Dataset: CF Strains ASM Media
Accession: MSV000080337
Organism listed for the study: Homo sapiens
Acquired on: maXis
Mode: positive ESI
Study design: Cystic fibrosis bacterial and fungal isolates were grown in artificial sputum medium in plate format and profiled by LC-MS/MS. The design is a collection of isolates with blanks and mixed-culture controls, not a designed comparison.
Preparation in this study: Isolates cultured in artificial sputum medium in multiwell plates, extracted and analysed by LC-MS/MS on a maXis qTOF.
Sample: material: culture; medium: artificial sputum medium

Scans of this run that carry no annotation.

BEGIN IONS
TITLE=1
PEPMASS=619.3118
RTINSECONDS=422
619.3099 100
571.2153 17
558.0840 25
558.0186 39
540.9999 17
540.0087 44
499.3648 17
495.9915 16
477.9901 48
475.9935 15
448.2881 14
428.2313 15
393.9773 18
374.9335 14
352.9450 15
351.9636 15
349.2069 15
348.2151 48
343.1585 15
342.3118 15
329.1135 16
311.9528 18
291.9433 16
249.1167 18
227.9355 15
198.0832 14
178.9594 21
102.0693 20
END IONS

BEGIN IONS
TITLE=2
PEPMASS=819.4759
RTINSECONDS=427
817.6724 10
816.6992 12
799.6726 11
781.0355 12
757.5653 12
754.9905 11
675.6518 9
563.2659 11
465.2552 9
451.8005 10
443.1343 11
423.2379 12
422.2362 41
421.3044 12
421.2314 100
418.3056 13
401.2650 10
383.8461 10
339.2771 10
324.3559 11
321.2345 14
321.1418 34
264.0937 17
211.1413 12
185.0736 13
184.0748 83
146.9829 10
125.0020 14
END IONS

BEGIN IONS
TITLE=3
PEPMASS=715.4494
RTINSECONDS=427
680.3918 9
655.2424 7
577.5137 8
575.4939 8
533.1372 7
505.1091 7
421.2323 100
419.1923 7
410.2582 10
399.2367 9
392.1667 12
377.0494 9
376.7869 8
356.1187 11
339.1855 11
338.2526 11
321.1454 7
314.2894 9
307.9363 7
278.8538 7
258.2439 9
243.2933 10
239.2393 8
239.0702 9
232.8443 9
221.0614 7
210.1171 9
133.0896 10
END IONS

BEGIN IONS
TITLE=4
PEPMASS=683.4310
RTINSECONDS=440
683.4335 100
681.4859 13
668.8109 13
600.0123 12
598.1050 9
527.3283 12
527.2872 14
515.0529 9
514.0699 11
466.2717 14
429.2309 12
421.2458 9
416.9931 16
405.2725 11
393.1984 13
385.1707 13
371.9981 10
361.2384 10
315.3685 15
293.2248 13
203.1593 13
195.0618 12
185.1546 10
167.1387 13
161.1364 11
107.0858 19
96.9222 9
56.9616 12
END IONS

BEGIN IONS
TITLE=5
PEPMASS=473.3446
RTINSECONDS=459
473.3452 100
471.3164 5
471.2344 5
452.2572 6
427.2568 9
414.2622 7
412.2700 8
381.1793 5
375.2953 5
370.2293 6
363.1948 5
357.2285 8
346.2438 7
339.2187 8
332.1097 8
297.2829 5
286.1743 8
272.0709 6
252.2766 6
249.1794 9
232.1291 6
227.1169 8
195.0704 13
176.0673 6
174.0343 8
168.0628 9
164.9285 7
120.0885 11
END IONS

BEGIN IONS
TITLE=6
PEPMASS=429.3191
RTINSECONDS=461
429.3185 100
424.6720 5
413.2714 6
411.3218 6
357.2225 6
351.2819 6
351.1620 8
340.4058 5
339.2266 7
337.1810 5
326.0408 6
325.3412 6
321.2238 7
317.1787 7
316.9805 6
313.2050 6
311.2800 5
285.1897 6
251.0813 7
230.1073 6
223.1113 9
218.1569 6
168.0808 7
165.1659 6
145.0876 7
130.0684 6
126.0420 9
119.0842 7
END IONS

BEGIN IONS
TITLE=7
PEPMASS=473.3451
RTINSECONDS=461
473.3443 100
471.3162 8
471.2299 18
466.2248 8
426.2875 9
412.0680 7
357.2300 7
345.2457 8
331.2733 11
329.1962 7
323.2614 9
321.2666 8
320.9674 8
284.2639 11
242.2898 9
234.1444 11
231.0461 10
218.0688 7
217.0397 11
196.0961 20
193.1621 12
175.0768 12
171.0627 12
142.1598 12
138.1288 11
134.0706 14
119.0907 12
107.0571 13
END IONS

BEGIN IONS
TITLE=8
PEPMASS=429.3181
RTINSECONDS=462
429.3199 100
427.2602 12
415.4194 8
413.2748 8
399.1766 9
357.2445 10
353.1684 8
337.1819 8
334.1663 8
328.0750 8
324.3282 8
319.1107 7
309.2880 11
304.9745 9
270.9829 10
223.0517 9
211.0630 8
194.0026 8
188.0682 10
159.1214 11
151.1155 11
145.0634 10
141.1329 14
111.1177 8
109.0986 12
102.0912 13
89.0365 16
75.9033 8
END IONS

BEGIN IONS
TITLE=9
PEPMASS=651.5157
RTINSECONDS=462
630.4125 4
588.3200 4
579.2285 5
417.2933 5
353.3328 5
353.2550 7
352.2536 21
351.2497 72
350.2606 5
349.3089 5
341.6865 4
324.2580 36
323.2557 100
322.1896 4
321.2436 11
304.2633 4
283.2624 4
267.1159 4
253.9776 4
211.1063 5
198.0492 5
195.1144 7
194.1175 6
193.1093 4
184.0750 11
182.1402 5
180.0963 5
98.9919 6
END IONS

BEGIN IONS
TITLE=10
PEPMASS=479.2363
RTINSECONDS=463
477.3233 23
477.2636 10
434.2113 9
433.2290 9
432.2333 50
415.3706 9
408.1786 9
385.2337 21
345.2365 17
341.3080 9
339.1264 10
312.1570 9
311.1169 10
310.1863 10
310.1258 59
270.2242 10
266.0999 9
265.0977 9
264.1255 20
263.1266 100
222.0826 10
213.0719 9
183.1717 11
175.0751 10
147.0790 10
141.0160 73
123.1175 53
91.0623 14
END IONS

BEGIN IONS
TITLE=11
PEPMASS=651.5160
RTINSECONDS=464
595.2833 8
491.2877 9
427.2231 7
424.2699 7
401.1926 8
391.2139 8
377.2418 9
364.1682 7
352.2516 19
351.2492 51
347.2573 7
337.1802 9
324.2622 12
323.2553 100
322.2390 18
321.2422 94
225.1912 7
211.1207 8
210.1081 9
194.1134 7
184.1146 8
184.0727 7
180.0936 8
167.0564 8
165.1156 11
164.1122 7
153.1357 9
139.1139 7
END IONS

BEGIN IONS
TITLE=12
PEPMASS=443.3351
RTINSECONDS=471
443.3346 100
441.4041 8
441.2707 7
440.4088 5
413.4901 5
385.1134 8
378.3131 8
366.2054 8
341.3310 6
340.3192 20
321.2599 6
301.2929 6
298.7621 7
283.2663 5
234.2237 5
232.0415 6
205.8973 8
201.0487 9
198.1532 7
191.1755 8
191.0931 7
188.1151 9
181.1199 6
168.8912 11
143.0287 6
141.1025 7
124.0749 7
95.0858 10
END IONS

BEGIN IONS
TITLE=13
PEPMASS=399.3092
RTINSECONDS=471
399.3116 100
397.2379 9
384.3180 9
343.2301 11
341.1548 13
322.3475 9
321.1957 9
312.3195 9
297.3140 7
296.1463 10
280.8994 9
266.2823 10
265.2000 10
257.0732 11
220.9700 8
180.0994 10
171.1149 9
144.9848 13
143.9717 9
137.0913 12
125.0157 9
121.1146 8
109.1018 9
107.0469 8
105.0694 11
102.0955 19
97.0634 11
93.0767 10
END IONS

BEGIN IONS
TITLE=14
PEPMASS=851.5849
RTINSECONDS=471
808.9982 8
808.1560 10
808.0046 16
794.5980 9
760.4030 9
727.3763 9
580.0577 8
557.1127 8
555.3514 9
554.3385 51
553.3367 100
524.3254 10
514.2827 8
489.0798 8
458.3484 8
438.1942 9
426.2736 8
425.2794 7
379.1748 7
357.2041 11
322.2476 8
278.9504 8
204.1525 10
184.0746 8
164.9260 8
156.0451 9
131.0680 11
101.1017 13
END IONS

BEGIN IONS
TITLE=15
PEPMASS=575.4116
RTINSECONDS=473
575.4116 100
573.6017 10
573.3522 10
572.3979 10
542.2680 11
449.2391 10
413.2831 9
397.2450 10
380.2130 13
379.1695 35
314.3561 9
311.2552 9
275.0789 11
242.2842 11
233.2325 12
233.1141 14
227.2034 10
225.0721 9
216.9692 10
203.0516 13
184.0715 10
175.1214 9
149.0211 9
142.9476 9
139.0554 14
135.0667 11
117.0365 10
105.0691 11
END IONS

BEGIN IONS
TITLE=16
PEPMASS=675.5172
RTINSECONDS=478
647.3693 5
612.5773 5
603.0161 5
582.6406 5
506.2313 5
455.1236 5
379.2413 4
378.2654 6
377.2641 22
361.2237 4
357.2339 5
348.2663 4
324.3990 4
322.2451 30
322.1830 4
321.2401 100
319.2203 6
319.1219 4
311.9575 5
297.2040 5
268.0984 5
257.1017 4
226.9222 4
224.0953 5
184.0732 5
161.1315 5
155.1424 4
87.0446 5
END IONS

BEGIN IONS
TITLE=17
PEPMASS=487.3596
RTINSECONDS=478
487.3598 100
477.0909 7
473.2993 13
466.2164 8
441.3161 10
417.2047 9
386.1788 8
374.3755 12
371.8720 17
367.4081 7
366.2736 5
365.2053 15
345.8740 10
344.2234 11
303.1518 9
212.1274 10
203.0263 10
156.1369 9
139.1376 11
122.0658 5
112.1112 12
110.0956 7
97.1005 9
END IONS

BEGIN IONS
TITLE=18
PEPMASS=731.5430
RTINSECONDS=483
729.3710 4
728.4242 4
634.5761 4
552.4953 4
529.2750 5
450.2217 4
392.3202 4
383.2232 5
379.2730 6
378.2713 40
377.8333 5
377.2660 87
377.1635 4
376.8757 4
335.1995 4
313.3579 6
306.2816 6
256.8148 4
255.0562 5
222.8858 5
202.1011 5
185.0729 6
184.1119 7
184.0742 100
166.1535 5
140.9088 4
135.1454 5
98.9821 4
END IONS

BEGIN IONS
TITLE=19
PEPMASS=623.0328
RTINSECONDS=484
623.0287 64
621.2737 33
605.5911 23
558.0297 45
541.0518 27
541.0081 27
540.0102 100
539.6424 26
525.3721 23
492.2980 23
478.9651 25
477.9938 45
455.9912 23
454.4409 22
394.0269 28
377.2887 30
369.3117 24
292.9192 23
282.2833 25
273.1506 24
269.9451 28
266.0290 24
252.0239 26
247.9288 30
185.9509 25
142.9430 30
135.0090 26
125.9907 22
END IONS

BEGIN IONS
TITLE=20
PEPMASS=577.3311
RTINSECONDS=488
575.4110 12
569.6852 7
506.3779 9
463.1859 6
408.2042 14
407.2635 8
407.1999 58
407.1030 6
396.2509 11
391.1943 7
382.2738 7
381.1735 8
380.1726 12
379.1718 100
305.2766 6
261.1442 11
256.1109 7
248.0568 7
243.1379 6
233.1096 18
216.0652 6
215.1017 10
184.0714 6
149.0164 8
129.0884 9
119.0233 7
104.9957 7
95.0855 9
END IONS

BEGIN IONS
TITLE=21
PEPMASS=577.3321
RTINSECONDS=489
577.3321 22
575.4208 12
485.1390 7
449.2938 7
408.2042 6
407.2595 7
407.2004 18
400.2101 6
381.1773 6
380.1710 29
379.1693 100
378.7338 6
356.2272 6
348.8262 6
340.2587 7
330.2823 6
321.3661 6
312.1361 6
233.1121 17
215.1022 6
184.0230 7
163.1486 5
153.1087 7
149.0189 7
135.0043 6
125.0685 7
116.9935 7
104.9958 16
END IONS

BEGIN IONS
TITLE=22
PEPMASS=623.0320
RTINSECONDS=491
623.0335 99
621.3060 25
591.1493 20
558.0180 41
542.0229 33
540.0098 100
478.9861 23
477.9935 23
475.9925 40
349.6958 32
347.2947 22
339.2842 21
323.2612 20
313.1309 22
311.2553 22
310.0081 31
292.9253 23
291.9531 20
290.9181 25
285.9622 24
265.2708 23
244.9206 28
238.2624 23
202.9780 21
176.2227 22
158.9686 23
146.1021 23
64.9996 22
END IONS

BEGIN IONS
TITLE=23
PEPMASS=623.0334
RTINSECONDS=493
623.0300 85
558.0198 69
540.9990 78
540.0080 100
539.6836 35
497.2839 35
486.7868 38
483.3632 35
477.9871 49
455.9955 39
414.0428 35
407.1836 42
389.3019 38
363.1527 34
349.9707 38
340.3578 31
292.9321 33
265.2693 35
264.2706 70
253.3161 35
252.1216 35
227.1496 39
227.0777 39
206.9851 33
193.0487 36
161.1440 38
125.9951 42
120.0971 46
END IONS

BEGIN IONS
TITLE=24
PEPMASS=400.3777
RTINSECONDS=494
354.3759 9
343.2277 6
339.3021 6
324.3196 6
312.3396 8
312.2965 22
311.3567 10
311.2938 100
285.1489 8
264.2677 6
261.1971 8
255.1447 7
236.9966 11
234.0466 8
184.0719 35
165.1222 7
147.1128 7
121.0668 8
115.9551 6
86.1012 10
END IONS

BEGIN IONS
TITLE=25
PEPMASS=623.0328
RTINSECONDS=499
623.0316 100
621.3357 28
620.4886 33
610.3450 33
575.3267 26
558.0087 63
540.0069 92
494.0017 26
477.9898 44
476.0018 26
395.9665 42
354.0097 31
331.9551 32
312.9340 28
300.9095 29
296.3305 27
293.2010 25
293.0512 25
291.9633 28
283.2860 39
267.9485 27
265.2707 29
264.2670 60
237.1376 31
208.9689 35
191.9648 32
184.0743 29
122.9921 28
END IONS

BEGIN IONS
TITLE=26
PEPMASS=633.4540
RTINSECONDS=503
633.4562 100
631.5797 9
630.9154 9
630.4162 10
583.1485 12
543.0089 10
538.6126 12
498.8912 12
495.2924 9
494.3948 9
378.3334 10
360.1699 9
307.2631 8
305.2524 8
302.1347 11
300.1960 18
299.1962 9
292.2010 10
282.2831 10
279.1225 11
253.2528 12
239.2421 11
220.1872 10
197.1384 9
176.0697 11
157.0819 10
114.1386 11
101.0655 9
END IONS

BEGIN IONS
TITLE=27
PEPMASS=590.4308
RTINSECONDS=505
590.4314 100
588.5423 18
588.4121 16
587.4047 17
587.3566 18
573.5211 18
561.3565 16
539.1896 19
454.0848 16
427.3344 17
424.2130 18
411.3619 22
407.3000 23
354.2641 23
311.2939 15
295.2092 18
268.9386 17
264.1905 19
263.2318 28
262.9932 16
241.0443 20
233.0232 16
201.1216 17
175.1372 18
173.0704 20
171.0652 20
137.1074 21
117.0925 32
END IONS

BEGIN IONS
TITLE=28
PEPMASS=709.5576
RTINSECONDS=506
382.3099 2
381.2915 4
380.2857 27
379.8874 2
379.2818 94
378.3389 2
355.2719 4
354.2693 16
353.2665 100
351.2445 2
348.0543 2
329.3148 3
322.9394 2
274.7229 3
224.0178 2
219.1677 2
201.1215 2
201.0792 2
199.1680 2
184.0735 2
152.0872 2
END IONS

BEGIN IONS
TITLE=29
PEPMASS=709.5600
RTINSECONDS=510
697.4631 6
676.3637 6
666.0586 6
611.4852 7
591.2462 6
568.4056 7
491.2444 6
491.1475 6
387.9423 6
381.2922 11
380.3373 6
380.2808 12
379.2816 62
377.3080 7
369.2811 7
354.2708 22
354.2193 7
353.2672 100
351.2498 6
350.2131 8
333.9850 7
312.1750 7
258.8224 7
220.9431 8
219.1797 6
209.9212 7
199.1672 6
184.0744 8
END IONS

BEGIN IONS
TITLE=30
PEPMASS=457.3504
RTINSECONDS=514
457.3503 100
450.9982 8
439.3304 7
438.3519 8
430.3562 10
421.3237 12
411.2936 10
411.1646 9
399.3162 10
394.3624 8
392.3274 10
371.1209 10
354.1596 8
310.2674 8
259.0432 13
185.0764 9
185.0142 10
184.0744 12
175.9986 12
168.0812 12
163.9877 8
161.0986 8
147.1155 7
124.0792 8
122.1031 15
119.0864 15
104.0732 11
97.0672 10
END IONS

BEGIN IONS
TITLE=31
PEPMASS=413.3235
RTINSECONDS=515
413.3240 100
411.3657 7
411.3374 6
366.2996 7
359.9360 8
344.2892 7
342.2526 6
339.1339 6
337.2001 6
335.1736 6
312.2835 10
301.1472 5
283.2557 7
271.1597 8
255.7739 6
245.0822 8
202.1150 9
179.1346 11
172.0623 7
153.0546 24
149.0213 6
138.0866 10
134.9973 9
110.0600 10
101.0415 9
98.9899 8
95.0836 7
END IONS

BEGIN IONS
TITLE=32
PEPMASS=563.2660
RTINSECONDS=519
563.2682 100
561.4958 13
561.3597 16
559.5121 17
517.3384 12
441.3785 11
387.2340 12
366.2240 10
361.2613 13
340.3617 9
311.2871 10
310.3011 9
291.1523 11
282.2866 11
263.2369 20
251.2199 9
239.1071 10
211.1152 9
195.1369 14
159.0364 11
149.1040 11
140.0676 10
139.1118 11
137.0981 14
133.0644 11
119.0885 10
107.0858 9
83.0866 10
END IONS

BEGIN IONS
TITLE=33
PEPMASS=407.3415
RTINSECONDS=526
407.3408 100
405.3309 9
390.1493 7
358.2521 6
344.1048 7
300.7437 4
264.2715 9
238.1364 7
224.1336 4
195.9288 6
195.0908 8
187.1452 8
184.0761 16
183.0911 6
182.0806 23
177.1633 9
153.0201 8
151.8936 8
151.1008 9
145.0515 12
126.9630 8
126.0999 8
125.0006 8
120.9503 4
119.0992 8
79.0544 7
56.9016 9
END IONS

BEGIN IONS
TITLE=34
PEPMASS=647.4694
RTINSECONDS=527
647.4683 100
645.3712 7
644.9673 8
644.6047 6
641.7958 6
632.0434 6
613.4368 6
609.2984 7
575.3209 6
507.3352 6
489.1440 8
481.3454 7
445.2909 9
419.0245 8
376.2327 9
366.9919 6
335.2413 10
293.2209 9
285.8373 8
274.1463 7
245.1846 10
239.1188 10
237.1219 8
196.9734 7
177.1155 8
175.1317 7
173.1433 10
151.0909 10
END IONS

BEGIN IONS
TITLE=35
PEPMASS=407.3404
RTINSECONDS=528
407.3401 100
405.3398 5
405.1635 6
392.1933 9
359.3098 5
331.1169 6
327.3370 11
307.2522 6
294.1815 6
280.1958 7
267.0864 6
266.2684 6
264.2692 17
250.1806 6
223.1256 6
196.0984 8
185.0786 6
184.0724 19
183.0828 5
182.0833 23
180.1361 7
168.9965 7
164.0739 5
144.0428 9
140.9910 7
131.0038 8
121.1033 6
83.9493 7
END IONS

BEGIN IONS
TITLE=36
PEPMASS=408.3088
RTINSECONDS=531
403.4333 18
389.9489 17
358.2783 25
332.0148 18
266.1751 48
265.2717 17
264.2657 32
250.1810 100
218.1241 17
201.1354 18
196.1032 25
185.0868 19
184.0713 53
183.0893 21
182.0868 36
178.1224 28
166.1634 21
166.0635 19
164.1061 23
163.1129 24
159.1163 18
141.1281 17
125.0014 23
119.0493 19
111.1135 22
109.0986 23
94.0254 42
52.9481 22
END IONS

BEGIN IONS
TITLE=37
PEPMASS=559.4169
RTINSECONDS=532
559.4165 100
543.5041 5
529.1871 5
517.3226 13
473.4972 5
448.7964 6
437.3611 5
436.2476 6
410.3178 5
399.2757 6
398.3731 6
397.3653 8
397.3239 5
355.0872 5
324.2766 5
313.1657 5
302.8017 4
299.8273 5
226.0690 6
209.1842 5
189.1435 6
189.1027 5
164.0049 5
163.1489 6
135.1128 6
125.0729 5
111.0841 7
97.0983 7
END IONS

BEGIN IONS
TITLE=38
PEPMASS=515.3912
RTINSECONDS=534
515.3921 100
513.4113 5
481.3153 7
455.2712 6
439.3881 6
417.3501 5
385.3347 5
376.2387 5
342.3150 8
334.2571 8
333.2911 6
259.2572 6
255.1098 6
248.1257 6
235.2129 5
230.1190 5
228.2082 7
200.0572 5
185.1302 5
164.9281 6
146.9802 6
133.0871 7
131.0881 7
131.0244 6
127.0235 6
109.1048 7
81.0695 6
79.0561 9
END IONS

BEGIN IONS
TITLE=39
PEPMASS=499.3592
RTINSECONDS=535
499.3601 100
497.3381 9
497.2007 7
496.3678 9
484.3641 10
482.3101 7
453.3688 10
437.3778 8
436.2686 8
407.2194 10
373.2295 9
341.1648 7
335.2156 24
325.2905 8
317.0898 8
304.9814 8
299.1257 10
264.0287 10
237.0181 7
233.1079 11
223.1585 9
215.1021 16
210.1254 10
200.9438 8
191.1063 8
189.0973 13
183.0830 12
115.9637 9
END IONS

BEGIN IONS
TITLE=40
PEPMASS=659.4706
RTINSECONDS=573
659.4722 100
657.4462 10
657.3545 9
656.4560 9
649.4252 10
599.4371 10
551.4202 9
541.4438 13
486.3565 11
429.2962 10
397.2565 10
368.1985 10
349.2047 10
340.1997 11
315.3011 9
284.1428 9
278.2097 11
264.2645 19
240.2360 11
229.1429 10
197.1158 10
179.1425 9
144.1025 12
127.0436 12
125.0973 10
111.0820 9
89.0627 12
87.0686 10
END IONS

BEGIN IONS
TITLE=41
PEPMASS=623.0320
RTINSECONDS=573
623.0301 50
620.9240 17
620.3883 15
565.4040 14
558.0167 16
540.0037 97
477.9864 24
475.9923 20
455.9857 23
443.3218 14
415.9703 27
352.9404 20
331.9532 16
316.1205 14
309.9655 15
309.2871 14
290.9324 14
282.2765 36
282.1258 16
268.2866 15
265.2688 43
264.2689 100
184.8840 15
181.9550 14
137.0955 14
123.0073 14
121.0268 14
118.0342 14
END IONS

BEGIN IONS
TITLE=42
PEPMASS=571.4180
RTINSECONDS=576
571.4183 100
569.3868 19
568.5778 9
561.4740 9
527.3692 11
521.4878 9
477.2422 9
470.1555 9
438.2931 9
426.3281 9
399.2125 10
347.1389 9
329.1790 19
313.2926 12
313.1800 13
311.2871 8
295.1920 8
286.1368 9
279.1938 21
257.0663 10
256.2574 11
253.0978 8
248.0914 9
157.0869 11
151.1522 11
144.9893 11
128.1034 10
87.0445 9
END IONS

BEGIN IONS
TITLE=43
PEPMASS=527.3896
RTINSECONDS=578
527.3898 100
525.5309 11
505.6715 11
487.3568 15
421.3516 15
415.2735 13
403.1860 12
364.3201 12
355.3159 13
314.2714 11
313.3101 14
284.2971 14
281.1319 10
277.2425 13
256.9323 11
255.2264 19
255.1416 13
251.0432 10
243.1132 13
236.1253 12
228.1422 10
222.1115 13
211.0572 11
206.1735 12
190.9085 14
159.9877 13
124.1122 11
123.1221 11
END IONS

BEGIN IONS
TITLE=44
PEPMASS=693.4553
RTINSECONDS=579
693.4559 100
691.5073 84
690.6528 11
690.6182 12
690.5059 12
690.4284 12
662.2162 11
658.4107 12
646.4231 10
558.4214 16
505.3471 34
438.2170 14
437.2169 27
409.2570 18
407.2437 11
381.1051 11
359.2237 11
354.2388 10
311.2798 10
296.1184 12
265.2513 10
251.1819 10
227.1259 12
223.1735 10
189.1166 10
184.0797 10
117.0903 11
115.9638 11
END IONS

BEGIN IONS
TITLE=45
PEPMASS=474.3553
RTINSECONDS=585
474.3518 100
472.3604 17
471.3319 21
364.2211 12
363.1786 11
362.2379 17
337.1778 11
309.0703 11
305.1411 11
283.2687 14
269.1435 13
238.9467 11
236.1281 12
233.1593 10
217.1153 14
213.1298 16
211.1170 11
203.0909 12
198.0882 14
178.8605 11
177.8596 11
176.9092 16
171.1455 11
153.0569 12
147.1175 15
136.0524 13
108.0566 11
107.0883 16
END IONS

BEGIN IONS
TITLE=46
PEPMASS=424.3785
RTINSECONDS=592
282.0961 16
281.0675 21
280.0864 13
265.0746 13
263.0587 15
249.1194 14
247.0632 28
230.9918 21
229.0042 36
215.9865 12
214.9886 64
213.0090 31
210.9910 20
198.9931 21
198.0109 17
197.0110 54
196.9771 31
194.9975 49
184.0581 13
182.9959 23
180.9818 56
180.0010 17
179.0018 100
165.9202 13
164.9848 30
118.0881 15
108.0940 12
95.0895 13
END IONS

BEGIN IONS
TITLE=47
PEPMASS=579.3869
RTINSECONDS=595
579.3844 100
577.4325 15
577.3704 22
554.3315 11
539.3130 12
533.3193 12
467.2595 11
441.2603 12
404.3557 12
393.1818 12
360.3287 13
327.7721 10
282.2123 11
281.1694 13
265.2733 12
264.2577 11
261.2739 11
255.1348 12
242.2862 13
175.1342 15
133.0846 14
132.1004 11
132.0410 10
125.0905 10
115.1151 11
111.1175 12
97.0689 13
88.0487 12
END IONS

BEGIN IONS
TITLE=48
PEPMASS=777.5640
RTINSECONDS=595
777.5656 100
773.5073 11
757.5248 11
698.4421 15
676.4600 13
621.4058 22
617.4992 11
603.3949 15
599.5014 19
577.5235 18
537.4312 12
447.2853 20
435.2140 12
429.2917 11
401.1801 11
385.3615 13
371.2500 13
359.0609 11
311.1459 11
278.0801 14
187.1313 17
186.1239 13
184.0737 31
175.1335 15
157.1240 13
146.9752 12
117.0897 26
88.0487 11
END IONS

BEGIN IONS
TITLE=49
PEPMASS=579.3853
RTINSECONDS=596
579.3864 100
577.5095 16
577.4446 15
577.3678 46
576.4722 15
575.9598 15
568.5559 19
503.9156 16
465.2730 22
443.3842 17
418.2801 18
406.3328 17
364.3386 15
280.8150 17
251.2381 18
247.2088 17
240.9018 17
237.1218 21
229.1428 17
216.1380 19
213.1471 18
165.0786 15
154.9810 16
136.1196 19
117.0901 15
115.1132 20
111.1176 20
87.0425 15
END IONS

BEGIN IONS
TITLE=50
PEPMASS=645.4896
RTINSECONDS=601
645.4933 100
643.4584 15
641.3979 10
566.7231 9
547.4128 9
535.3459 11
505.4117 10
475.4106 9
473.3931 11
445.3873 8
417.2400 10
396.2941 10
391.2411 10
361.1887 10
351.1238 8
331.2435 11
313.0916 11
312.3148 9
301.1813 12
280.2623 10
276.1510 10
264.7331 12
264.2709 19
252.2758 11
215.1657 10
158.1398 12
140.0720 10
137.0954 9
END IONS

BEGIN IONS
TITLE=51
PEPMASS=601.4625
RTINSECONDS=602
601.4641 100
599.3339 7
491.3925 8
455.3212 7
433.0517 6
412.3369 6
360.3426 5
335.8173 6
322.1639 6
306.8861 6
274.1920 5
272.1649 6
266.2713 7
259.2022 6
252.2693 6
239.0847 6
233.0832 6
227.1190 6
213.1556 7
210.0933 8
181.1244 6
178.9959 5
178.8736 6
177.0544 7
167.0226 7
146.0272 7
119.0968 9
93.0322 6
END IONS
